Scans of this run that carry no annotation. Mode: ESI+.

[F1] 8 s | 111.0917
m/z,Relative intensity
54.0357,25
55.0430,11
55.0582,25
70.0649,216
81.0413,13
83.0578,42
95.0581,18
96.0649,101
111.0899,999

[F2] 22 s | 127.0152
m/z,Relative intensity
64.9793,12
78.9935,50
94.9875,118
109.0023,332
112.9974,77
127.0126,999

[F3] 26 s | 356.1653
m/z,Relative intensity
124.0533,8
128.9527,11
138.0246,14
155.0538,24
167.0522,116
169.0902,10
179.0577,13
184.0790,10
195.0715,20
196.0800,14
210.0590,21
212.0993,28
224.0986,101
227.1248,7
230.1208,15
239.0826,30
267.1062,16
284.1308,30
296.1324,96
315.1204,13
339.2923,13
356.1648,999

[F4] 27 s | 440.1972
m/z,Relative intensity
138.0279,6
140.0707,12
155.0566,32
167.0533,20
181.0964,7
239.0878,36
251.0839,78
280.1106,17
294.0869,18
296.1302,27
311.1010,18
311.1201,41
323.1143,37
327.0801,28
356.1627,15
368.1576,10
377.3167,40
440.1962,999

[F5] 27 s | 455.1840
m/z,Relative intensity
69.0467,25
195.0754,28
196.0820,28
251.0835,79
314.8962,35
326.1433,54
330.9462,73
334.9492,55
352.9524,47
395.0041,79
395.1480,30
455.1871,999

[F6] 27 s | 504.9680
m/z,Relative intensity
104.9915,203
128.9532,33
186.9978,479
258.9568,47
268.9974,677
278.9509,49
304.0654,51
340.9607,162
362.9686,111
422.9619,999
443.1359,184
504.9671,197

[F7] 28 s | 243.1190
m/z,Relative intensity
133.0967,47
141.0502,342
182.9852,56
183.1351,111
200.9875,117
225.1834,150
243.1194,999

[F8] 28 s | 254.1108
m/z,Relative intensity
59.0504,10
105.0333,14
163.0767,186
194.0958,18
195.0762,55
237.1669,122
237.1763,41
254.1096,999

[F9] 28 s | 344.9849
m/z,Relative intensity
104.9929,281
128.9539,47
180.9781,61
181.0147,33
199.0230,46
203.0637,23
262.9799,999
285.1594,97
328.0823,162
328.2095,112
344.9833,687

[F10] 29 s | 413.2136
m/z,Relative intensity
88.1145,45
105.0700,228
140.0647,26
155.0495,19
173.0569,10
189.0163,20
195.0713,52
204.9131,32
212.0999,84
224.1009,141
267.1083,61
284.1324,50
296.1324,38
409.1544,15
413.2103,999

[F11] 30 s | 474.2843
m/z,Relative intensity
88.0757,107
88.1126,999
387.1793,24
474.2835,840

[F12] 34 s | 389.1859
m/z,Relative intensity
74.0965,17
77.0394,15
88.1130,27
105.0698,617
106.0735,391
107.0768,117
119.0490,18
120.0505,17
121.0660,50
122.0685,29
123.0692,19
129.0539,35
241.1790,17
263.0196,39
281.1120,22
282.1112,42
283.1067,22
302.9713,23
345.0174,24
371.1786,46
372.3170,31
389.1865,999

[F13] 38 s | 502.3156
m/z,Relative intensity
88.0763,47
88.1129,724
119.0850,28
415.2106,47
502.3146,999

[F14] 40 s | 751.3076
m/z,Relative intensity
337.1039,102
435.7907,40
437.1912,999
751.3068,107

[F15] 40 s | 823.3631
m/z,Relative intensity
409.1633,297
437.1926,999
823.3613,171

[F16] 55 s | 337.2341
m/z,Relative intensity
59.0625,199
216.9489,428
234.9609,122
234.9977,20
276.9849,21
278.9061,32
295.0134,33
301.1953,34
318.8971,35
337.2333,999

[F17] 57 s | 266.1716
m/z,Relative intensity
107.9686,19
121.0293,21
149.0235,191
150.0258,216
266.1720,999

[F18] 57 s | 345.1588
m/z,Relative intensity
104.9926,242
105.0353,459
106.0375,322
107.0452,47
128.9541,78
163.0742,897
164.0768,610
165.0805,427
180.9784,31
181.0134,121
262.9770,999
263.0148,37
285.1665,77
328.0780,738
345.1617,339

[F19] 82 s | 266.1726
m/z,Relative intensity
107.9683,12
115.0758,11
121.0275,26
122.0349,24
123.0514,15
146.0570,10
149.0218,269
150.0259,184
164.9548,20
165.0048,41
182.9623,24
191.0748,7
192.9636,26
206.0874,40
206.1119,8
223.1372,8
224.1034,23
231.1237,8
231.1569,24
249.1681,29
266.1722,999

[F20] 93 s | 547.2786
m/z,Relative intensity
59.0619,193
119.0850,83
133.0848,12
339.0060,21
421.0013,11
503.0200,23
530.3737,68
547.2769,999

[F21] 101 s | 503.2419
m/z,Relative intensity
105.0704,284
119.0497,45
119.0855,490
129.0574,23
133.0644,71
221.1325,25
249.1108,56
262.9783,38
293.1046,29
301.1422,23
307.1180,29
338.9671,89
356.9753,31
357.0167,25
369.1769,24
383.1856,42
397.1587,66
398.8921,27
420.9703,125
443.3059,28
486.3517,28
503.2412,999

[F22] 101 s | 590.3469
m/z,Relative intensity
88.1128,472
105.0716,10
133.0910,11
427.3131,15
503.2455,30
528.7846,22
530.1648,22
555.3488,11
573.3904,83
590.3465,999

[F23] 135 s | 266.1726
m/z,Relative intensity
88.1133,17
107.9718,9
149.0224,162
150.0260,310
165.0035,12
193.9780,6
249.1786,57
266.1716,999

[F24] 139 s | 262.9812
m/z,Relative intensity
82.9977,56
98.9734,14
101.0085,151
101.9498,52
104.9920,577
119.0194,37
121.0275,23
128.9522,19
132.1377,12
139.0397,20
142.9753,22
143.0181,45
143.0543,204
161.0278,19
161.0651,110
162.0327,30
180.9771,67
203.0350,15
203.0753,56
203.1125,163
206.0803,15
262.9803,999

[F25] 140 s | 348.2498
m/z,Relative intensity
276.8969,38
294.9015,79
313.2613,27
313.2800,54
314.9221,27
348.2487,999

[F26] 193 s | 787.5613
m/z,Relative intensity
309.2087,195
327.2189,107
383.2466,116
401.2581,74
443.2671,999
461.2823,31
635.4892,127
653.5013,116
695.5150,140
719.5501,25
727.5389,382
787.5596,843

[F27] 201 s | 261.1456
m/z,Relative intensity
71.9545,25
98.9760,999
99.0134,39
99.9799,295
116.9843,55
140.0002,343
140.9641,46
140.9991,58
141.0043,142
157.0498,73
158.9951,65
159.0129,25
159.0332,209
160.0027,262
160.0350,123
177.0412,29
177.0915,26
178.0455,146
200.9728,41
201.0308,41
201.0598,28

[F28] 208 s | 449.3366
m/z,Relative intensity
59.0624,999
367.2765,22
449.3334,747

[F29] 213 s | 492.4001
m/z,Relative intensity
60.0815,22
101.1127,33
102.1280,999
125.0000,21
149.0236,47
163.0153,32
251.0461,189
307.1089,322
324.1163,42
363.1690,559
419.2347,420
433.2715,81
436.2257,58
475.2969,702
492.4040,428

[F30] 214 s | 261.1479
m/z,Relative intensity
54.9853,29
98.9753,999
99.9800,311
116.9858,63
140.0004,188
140.0099,74
141.0039,212
158.0119,85
158.9956,91
159.0316,176
160.0012,37
160.0352,323
177.0417,74
178.0461,77
178.9628,32
182.9611,26
200.0587,24
201.0139,61
201.0639,123
218.1892,28
220.1045,64
243.1516,68

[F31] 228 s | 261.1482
m/z,Relative intensity
98.9756,999
99.9783,277
116.9878,71
140.0016,285
140.9617,49
141.0038,205
141.0401,40
158.9939,74
159.0317,254
159.9990,117
160.0351,225
177.0064,36
177.0439,55
178.0439,65
178.9589,52
200.0576,86
200.9313,41
201.0251,45
201.0603,159
201.1014,69
218.1890,39
219.0941,43

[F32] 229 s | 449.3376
m/z,Relative intensity
59.0625,999
449.3360,781

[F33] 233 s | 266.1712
m/z,Relative intensity
121.0256,29
122.0329,29
149.0231,362
150.0256,440
165.0024,21
192.9542,35
206.0875,36
224.1424,13
225.0703,32
231.1172,16
250.1571,25
266.1715,999

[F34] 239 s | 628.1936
m/z,Relative intensity
73.0475,25
207.0302,44
223.0616,268
225.0409,28
241.0743,56
266.9963,118
281.0490,136
285.0090,63
297.0795,98
299.0627,43
325.0049,23
341.0173,146
355.0677,910
359.0257,36
371.0996,999
389.1071,47
429.0866,138
445.1175,264
593.1520,30
593.1707,25
611.1656,54
628.1940,479

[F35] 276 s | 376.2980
m/z,Relative intensity
88.1127,44
98.9756,34
214.9512,45
256.9632,999
274.9732,312
316.9045,122
316.9855,26
317.0232,32
335.0312,30
341.3020,63

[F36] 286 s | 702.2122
m/z,Relative intensity
73.0481,20
149.0434,23
207.0303,31
223.0622,179
225.0406,17
266.9979,120
281.0497,185
285.0076,36
297.0807,122
299.0594,52
315.0909,37
341.0169,275
355.0685,732
359.0264,82
371.0994,703
429.0865,483
445.1180,485
463.1277,20
519.1365,35
667.1749,130
685.1828,19
702.2093,999

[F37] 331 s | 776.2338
m/z,Relative intensity
207.0299,16
221.0834,18
223.0618,85
225.0418,12
266.9974,61
281.0497,197
285.0084,31
297.0806,84
299.0604,49
341.0167,167
355.0678,507
359.0272,45
371.0992,485
389.1098,29
415.0365,36
429.0865,244
445.1176,272
503.1046,176
519.1378,63
725.1537,13
741.1885,169
776.2272,999

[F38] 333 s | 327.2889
m/z,Relative intensity
57.0727,159
77.0407,15
80.9763,75
83.0858,23
95.0900,32
98.9846,624
109.0999,69
152.0621,222
153.0681,154
168.0542,97
174.9929,165
215.0279,134
228.0882,150
233.0298,25
251.0012,501
251.0488,131
271.2625,109
327.2893,999

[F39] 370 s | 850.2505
m/z,Relative intensity
221.0828,13
223.0626,37
266.9986,33
281.0502,79
285.0089,12
297.0815,39
299.0612,24
341.0175,91
355.0689,428
359.0269,27
371.1004,326
389.1100,9
415.0363,21
429.0873,165
445.1188,194
463.1277,10
503.1075,53
519.1375,36
577.1257,30
799.1870,10
815.2120,153
850.2488,999

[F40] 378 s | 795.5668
m/z,Relative intensity
184.9658,20
198.9747,34
202.9773,16
244.0389,22
262.0499,734
795.5632,999

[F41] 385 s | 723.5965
m/z,Relative intensity
510.5201,18
516.5125,12
534.5250,14
540.5308,164
664.5225,327
723.5969,999

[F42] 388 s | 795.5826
m/z,Relative intensity
262.0502,22
579.5333,999
778.5581,145
795.5795,127

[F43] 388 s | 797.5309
m/z,Relative intensity
556.5037,95
580.5353,30
581.5417,103
680.4982,263
739.5688,669
780.5632,22
797.5270,999

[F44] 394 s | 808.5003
m/z,Relative intensity
184.0727,10
451.2172,31
538.2406,22
579.5333,10
664.5294,12
721.4723,437
723.5956,12
808.5043,999

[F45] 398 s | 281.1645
m/z,Relative intensity
121.0280,59
122.0332,38
123.0331,34
149.0226,624
150.0258,864
151.0277,999
161.0311,28
205.0843,37
206.0888,49
207.0919,118
281.1673,102

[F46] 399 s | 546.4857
m/z,Relative intensity
71.0886,7
88.1122,18
133.0854,21
133.0984,7
135.0807,7
143.1111,8
165.0898,7
177.1144,11
209.1154,12
445.2032,21
463.2184,14
528.4724,9
528.4927,10
529.3732,101
529.8855,10
546.4821,999

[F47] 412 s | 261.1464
m/z,Relative intensity
56.9681,67
89.0606,42
98.9751,999
99.9811,246
116.9839,97
140.0006,238
140.9644,53
141.0050,318
159.0326,220
159.9936,113
160.0359,306
178.0463,30
201.0602,253

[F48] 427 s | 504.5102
m/z,Relative intensity
252.2674,999
253.2553,23
504.5122,593

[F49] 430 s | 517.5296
m/z,Relative intensity
264.2680,901
265.2718,999

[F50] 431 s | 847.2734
m/z,Relative intensity
264.2678,15
334.2419,8
534.5273,7
542.4622,8
547.4993,15
547.9971,7
553.4965,8
562.5037,26
563.0065,12
571.5082,327
572.0092,145
572.4707,7
847.2713,999

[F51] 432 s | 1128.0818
m/z,Relative intensity
574.5161,539
575.5197,999
576.5228,531

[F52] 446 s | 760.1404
m/z,Relative intensity
184.0717,70
282.0537,22
445.2022,87
446.2004,28
463.2074,33
468.7668,27
492.3436,323
579.5330,999
579.5715,32
603.8983,65
625.4169,46
628.2664,176
671.3090,93
715.4551,163
717.4605,39
739.0277,112
758.1127,29
758.4933,66
758.5302,22

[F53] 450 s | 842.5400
m/z,Relative intensity
146.9814,12
579.5327,26
601.5149,64
725.5073,135
784.5814,577
842.5403,999

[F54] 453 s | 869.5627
m/z,Relative intensity
579.5340,23
601.5155,57
725.5074,119
784.5812,724
869.5592,999

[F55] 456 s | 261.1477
m/z,Relative intensity
71.9522,22
98.9757,999
99.9778,249
140.0001,277
141.0031,93
158.0139,132
159.0293,113
160.0341,216
200.9328,37
243.1744,82

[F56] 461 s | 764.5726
m/z,Relative intensity
102.1280,296
184.0724,928
185.0755,246
186.0768,104
579.5330,999
607.3879,36
663.4522,93

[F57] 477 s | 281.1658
m/z,Relative intensity
100.9716,22
121.0279,30
122.0306,43
149.0221,669
150.0254,856
151.0277,999
205.0860,32
206.0866,80
207.0905,172
281.1654,142

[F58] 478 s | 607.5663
m/z,Relative intensity
281.2816,15
383.3351,9
439.1983,13
495.2595,61
529.9033,16
547.9223,9
551.3260,63
607.5629,999

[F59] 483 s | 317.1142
m/z,Relative intensity
88.1136,56
98.9748,99
121.0293,107
128.9522,79
136.9332,46
149.0239,415
164.9273,51
214.9510,51
256.9624,999
258.2510,48
274.9748,255
292.9865,119
317.1164,787

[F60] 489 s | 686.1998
m/z,Relative intensity
73.0453,15
149.0227,37
149.0427,16
207.0307,23
221.0841,38
279.1563,18
281.0505,23
283.0498,17
341.0153,59
342.0154,26
343.0159,62
355.0688,51
356.0649,36
357.0668,61
361.0261,15
391.2815,40
402.9832,26
429.0873,81
430.0907,76
431.0860,206
684.2090,32
686.1993,999

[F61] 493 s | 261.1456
m/z,Relative intensity
54.9873,65
98.9753,999
99.9801,206
116.9849,161
139.9999,297
141.0028,309
158.0156,48
158.9966,167
159.0307,353
159.9093,60
159.9979,81
160.0364,320
177.0058,72
177.0427,50
178.0639,51
200.0614,47
200.9658,54
201.0241,124
201.0616,111
201.0935,161
242.9681,103
243.1391,74

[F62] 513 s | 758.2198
m/z,Relative intensity
147.0648,15
149.0441,9
207.0316,11
221.0835,36
225.0420,7
239.0939,5
266.9981,7
281.0505,160
295.1025,10
299.0608,45
326.9655,14
341.0171,72
355.0691,62
359.0277,20
369.1216,5
415.0361,62
429.0878,99
475.0028,6
503.1065,145
741.1938,7
755.7759,7
758.2214,999

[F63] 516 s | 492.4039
m/z,Relative intensity
60.0849,25
88.1112,41
102.1278,999
251.0456,168
307.1081,234
323.1022,25
363.1713,500
419.2350,306
436.2245,48
475.2939,732
492.4042,500

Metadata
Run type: standard
Material: lipid standards
Project: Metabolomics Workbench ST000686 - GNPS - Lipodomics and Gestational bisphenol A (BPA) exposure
